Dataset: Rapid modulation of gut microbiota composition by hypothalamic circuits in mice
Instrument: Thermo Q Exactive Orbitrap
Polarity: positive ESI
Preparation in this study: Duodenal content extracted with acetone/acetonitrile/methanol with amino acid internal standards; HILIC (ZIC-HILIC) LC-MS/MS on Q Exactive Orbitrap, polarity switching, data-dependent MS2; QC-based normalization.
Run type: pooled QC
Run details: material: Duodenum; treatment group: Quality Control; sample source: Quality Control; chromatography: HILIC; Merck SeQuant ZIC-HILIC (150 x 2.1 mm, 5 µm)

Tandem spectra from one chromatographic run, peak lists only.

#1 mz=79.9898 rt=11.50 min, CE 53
m/z (Th):
57.785
Abundance:
999

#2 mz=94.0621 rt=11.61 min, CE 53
m/z (Th):
52.019 53.224 57.215 67.042 83.841 85.614 92.005
Abundance:
701 407 395 528 405 355 999

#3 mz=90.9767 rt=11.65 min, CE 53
m/z (Th):
71.069 73.084 80.874
Abundance:
163 999 77

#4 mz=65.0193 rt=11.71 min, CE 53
m/z (Th):
52.810 53.386
Abundance:
754 999

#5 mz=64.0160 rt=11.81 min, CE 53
m/z (Th):
61.326 61.388
Abundance:
999 742

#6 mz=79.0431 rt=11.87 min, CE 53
m/z (Th):
50.814 52.019 59.035 66.034 79.043
Abundance:
41 999 42 54 78

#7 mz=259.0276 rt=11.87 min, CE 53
m/z (Th):
123.007 173.031 191.041
Abundance:
59 65 999

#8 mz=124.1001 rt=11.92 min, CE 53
m/z (Th):
51.949 59.068 77.091 92.004 95.893 96.993 98.981
Abundance:
41 311 999 63 51 46 52

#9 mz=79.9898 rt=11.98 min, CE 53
m/z (Th):
53.251 56.918 71.837
Abundance:
819 864 999

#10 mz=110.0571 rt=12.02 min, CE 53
m/z (Th):
63.048 69.045 92.017 92.046
Abundance:
999 38 62 158

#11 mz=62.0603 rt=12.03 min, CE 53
m/z (Th):
62.060
Abundance:
999

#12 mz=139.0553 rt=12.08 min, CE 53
m/z (Th):
64.088 70.065 74.087 77.027 92.046 92.110 110.844 114.137 122.070
Abundance:
39 43 149 512 239 999 42 41 48

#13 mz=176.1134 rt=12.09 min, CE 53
m/z (Th):
70.030 74.024 92.005 97.038 98.078 101.070 111.081 129.105
Abundance:
48 81 56 58 101 67 362 999

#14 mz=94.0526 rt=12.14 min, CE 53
m/z (Th):
51.701 52.019 71.285 92.003 94.053
Abundance:
478 720 429 999 701

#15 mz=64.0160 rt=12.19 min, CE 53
m/z (Th):
55.531 64.018
Abundance:
284 999

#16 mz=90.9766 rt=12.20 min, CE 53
m/z (Th):
70.891 71.068 73.084 89.050
Abundance:
74 111 999 78

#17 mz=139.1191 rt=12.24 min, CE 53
m/z (Th):
61.065 74.087 77.027 81.033 92.000 92.046 92.110 103.866 125.096 125.122
Abundance:
40 122 127 66 53 72 999 34 31 33

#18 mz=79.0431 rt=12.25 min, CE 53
m/z (Th):
52.019 53.003 55.656 72.390 77.453 79.042
Abundance:
999 51 41 39 39 77

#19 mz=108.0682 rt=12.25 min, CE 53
m/z (Th):
60.045 63.000 92.004
Abundance:
258 999 327

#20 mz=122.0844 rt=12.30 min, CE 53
m/z (Th):
59.068 61.065 69.932 77.091 98.949
Abundance:
237 68 54 999 55

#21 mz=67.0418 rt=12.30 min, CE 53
m/z (Th):
56.142 60.630 63.641
Abundance:
895 999 937

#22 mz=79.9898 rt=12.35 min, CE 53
m/z (Th):
59.932
Abundance:
999

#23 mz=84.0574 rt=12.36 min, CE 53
m/z (Th):
56.050 69.972 84.056
Abundance:
999 339 492

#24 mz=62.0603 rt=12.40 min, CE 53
m/z (Th):
50.560 51.294 52.766 53.681 62.060
Abundance:
49 59 53 53 999

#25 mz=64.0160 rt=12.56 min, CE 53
m/z (Th):
64.018
Abundance:
999

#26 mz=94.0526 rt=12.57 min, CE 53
m/z (Th):
51.171 52.019 54.814 60.801 83.391 85.452
Abundance:
462 999 503 580 525 558

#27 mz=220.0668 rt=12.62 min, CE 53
m/z (Th):
50.017 63.938 105.854 121.904 159.881 174.104 177.061 220.068
Abundance:
204 209 262 265 236 244 576 999

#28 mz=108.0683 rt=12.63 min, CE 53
m/z (Th):
63.000 71.014 92.001
Abundance:
999 541 758

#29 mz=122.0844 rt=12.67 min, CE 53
m/z (Th):
59.068 74.079 77.091 85.931 92.002 100.110
Abundance:
371 68 999 62 88 75

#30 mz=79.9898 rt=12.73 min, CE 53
m/z (Th):
50.986 57.223 61.767 62.576 65.749
Abundance:
790 999 876 930 907

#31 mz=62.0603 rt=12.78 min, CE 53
m/z (Th):
57.034 62.060
Abundance:
71 999

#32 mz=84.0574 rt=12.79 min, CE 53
m/z (Th):
51.541 56.050 77.698 78.119
Abundance:
418 999 533 623

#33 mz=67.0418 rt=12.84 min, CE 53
m/z (Th):
58.875 64.472
Abundance:
880 999

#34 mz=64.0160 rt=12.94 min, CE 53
m/z (Th):
50.376 64.018
Abundance:
257 999

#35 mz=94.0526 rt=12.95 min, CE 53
m/z (Th):
52.019 72.463 92.004
Abundance:
999 477 852

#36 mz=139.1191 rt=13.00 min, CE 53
m/z (Th):
74.087 79.920 92.110 121.040
Abundance:
110 47 999 111

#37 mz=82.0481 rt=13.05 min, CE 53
m/z (Th):
55.038 82.048
Abundance:
632 999

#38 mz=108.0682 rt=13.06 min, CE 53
m/z (Th):
63.000 92.005 98.110
Abundance:
999 389 374

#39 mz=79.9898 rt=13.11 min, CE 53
m/z (Th):
52.019 63.403 74.384
Abundance:
999 994 837

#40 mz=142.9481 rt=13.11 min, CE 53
m/z (Th):
61.029 67.883 78.034 84.044 92.026 97.076 120.093
Abundance:
999 651 649 707 639 743 687

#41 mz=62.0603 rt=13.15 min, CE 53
m/z (Th):
62.060
Abundance:
999

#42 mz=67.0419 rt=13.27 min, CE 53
m/z (Th):
53.157 57.475
Abundance:
855 999

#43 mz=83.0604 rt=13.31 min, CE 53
m/z (Th):
73.828 83.061
Abundance:
292 999

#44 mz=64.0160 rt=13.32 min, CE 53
m/z (Th):
64.018
Abundance:
999

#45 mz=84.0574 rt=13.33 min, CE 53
m/z (Th):
54.310 55.441 56.050 58.186 70.858
Abundance:
616 636 999 589 572

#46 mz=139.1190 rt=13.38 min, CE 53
m/z (Th):
63.986 74.087 92.110 93.045 96.064 113.016 121.039
Abundance:
60 83 999 104 88 74 120

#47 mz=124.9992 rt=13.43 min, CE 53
m/z (Th):
54.045 60.057 78.067 84.045 92.005
Abundance:
185 999 976 486 348

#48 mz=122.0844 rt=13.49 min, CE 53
m/z (Th):
75.076 79.055 102.125 105.070 122.085
Abundance:
999 48 30 317 176

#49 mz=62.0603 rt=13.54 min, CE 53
m/z (Th):
55.644 59.984 62.060
Abundance:
82 81 999

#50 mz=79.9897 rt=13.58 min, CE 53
m/z (Th):
51.686 56.319 56.425 75.792
Abundance:
999 913 909 950

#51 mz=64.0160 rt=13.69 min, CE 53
m/z (Th):
56.133 64.018
Abundance:
418 999

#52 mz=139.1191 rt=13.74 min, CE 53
m/z (Th):
74.087 76.924 92.110 121.040
Abundance:
175 68 999 150

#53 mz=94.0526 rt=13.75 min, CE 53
m/z (Th):
52.018 53.476 54.240 68.543 92.003
Abundance:
999 640 653 648 944

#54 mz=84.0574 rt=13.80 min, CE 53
m/z (Th):
56.050 77.890
Abundance:
999 543

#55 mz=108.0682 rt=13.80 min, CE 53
m/z (Th):
63.000 72.081 92.000 92.005
Abundance:
999 456 428 738

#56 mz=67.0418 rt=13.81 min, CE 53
m/z (Th):
52.459 53.181 56.118 63.216 65.134
Abundance:
939 895 944 913 999

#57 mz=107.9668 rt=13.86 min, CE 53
m/z (Th):
63.000 84.916 90.987 92.004 100.939
Abundance:
999 385 458 466 483

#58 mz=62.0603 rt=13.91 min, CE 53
m/z (Th):
53.749 56.964 62.060
Abundance:
64 53 999

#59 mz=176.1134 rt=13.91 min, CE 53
m/z (Th):
64.901 85.074 111.081 129.105 152.075
Abundance:
61 95 270 999 78

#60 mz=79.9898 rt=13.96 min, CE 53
m/z (Th):
54.195 57.428
Abundance:
999 922

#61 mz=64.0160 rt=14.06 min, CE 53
m/z (Th):
56.969 64.018
Abundance:
331 999

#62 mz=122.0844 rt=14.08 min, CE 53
m/z (Th):
59.068 60.051 77.091 92.002 96.045
Abundance:
476 100 999 128 136

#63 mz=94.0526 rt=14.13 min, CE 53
m/z (Th):
52.019 58.587 59.166 60.841 70.579 73.739 74.059 74.555 84.562 85.084
Abundance:
999 649 642 640 713 716 619 629 848 650
